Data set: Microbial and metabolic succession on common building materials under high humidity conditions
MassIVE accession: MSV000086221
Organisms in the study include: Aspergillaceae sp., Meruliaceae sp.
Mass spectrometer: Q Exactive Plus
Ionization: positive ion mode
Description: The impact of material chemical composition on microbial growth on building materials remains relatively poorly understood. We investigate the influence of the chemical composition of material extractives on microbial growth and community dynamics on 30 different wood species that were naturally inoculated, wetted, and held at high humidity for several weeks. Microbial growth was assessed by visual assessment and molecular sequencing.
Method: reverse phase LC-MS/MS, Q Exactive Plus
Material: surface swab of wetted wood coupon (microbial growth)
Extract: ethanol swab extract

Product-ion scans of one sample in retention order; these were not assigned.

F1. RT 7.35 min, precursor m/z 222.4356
(149.023 1.000); (177.054 0.164); (170.010 0.140); (161.004 0.057); (208.024 0.053); (98.961 0.025); (129.138 0.023); (95.049 0.021)

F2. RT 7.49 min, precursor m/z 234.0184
(217.107 1.000); (173.081 0.624); (155.070 0.493); (111.044 0.258); (199.096 0.089); (189.021 0.080); (101.060 0.075); (83.049 0.068); (100.112 0.067); (145.966 0.057); (194.941 0.033); (99.960 0.030); (175.976 0.029); (218.110 0.028)

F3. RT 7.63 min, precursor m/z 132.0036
(115.964 1.000); (72.937 0.750); (117.959 0.532); (113.964 0.527); (88.004 0.450); (78.999 0.357); (75.026 0.261); (89.002 0.215); (79.997 0.165); (87.044 0.142); (73.065 0.135); (98.961 0.100); (83.997 0.073); (105.069 0.038)

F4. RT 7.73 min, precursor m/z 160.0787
(118.032 1.000); (113.964 0.806); (75.026 0.698); (92.052 0.531); (133.065 0.181); (97.969 0.178); (136.042 0.154); (74.042 0.125); (72.937 0.125); (141.959 0.090); (128.950 0.060); (117.071 0.060); (93.036 0.057); (96.961 0.057)

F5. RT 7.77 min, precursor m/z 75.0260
(75.026 1.000); (56.965 0.945)

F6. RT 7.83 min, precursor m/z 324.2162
(247.964 1.000); (291.954 0.447); (149.023 0.293); (144.096 0.060); (247.203 0.057); (65.887 0.055); (87.044 0.052)

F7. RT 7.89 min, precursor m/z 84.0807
(83.060 1.000); (84.044 0.415); (84.081 0.306); (84.064 0.080)

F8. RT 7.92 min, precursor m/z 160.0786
(118.032 1.000); (113.964 0.781); (75.026 0.729); (92.052 0.557); (136.042 0.198); (97.969 0.176); (133.065 0.172); (74.042 0.140); (72.937 0.138); (141.959 0.070); (127.979 0.058); (160.078 0.055); (56.942 0.054); (117.959 0.053)

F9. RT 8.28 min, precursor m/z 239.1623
(105.033 1.000); (163.075 0.762); (59.049 0.328); (164.079 0.075); (91.054 0.049); (89.059 0.044); (168.981 0.043); (91.074 0.039); (73.028 0.038)

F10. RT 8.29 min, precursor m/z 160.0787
(118.032 1.000); (113.964 0.884); (75.026 0.618); (92.053 0.483); (97.969 0.188); (136.042 0.164); (74.042 0.161); (133.065 0.161); (72.937 0.133); (141.958 0.085); (128.951 0.074); (96.961 0.065); (56.942 0.059); (127.979 0.055)

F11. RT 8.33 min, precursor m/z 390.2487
(149.023 1.000); (236.149 0.966); (390.247 0.135); (372.237 0.129); (201.117 0.063); (180.988 0.062); (83.865 0.055)

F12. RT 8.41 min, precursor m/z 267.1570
(267.156 1.000); (98.984 0.255); (249.112 0.159); (195.102 0.158); (177.091 0.092); (252.311 0.042); (159.082 0.042); (226.834 0.040); (161.096 0.039); (101.060 0.036); (62.986 0.029)
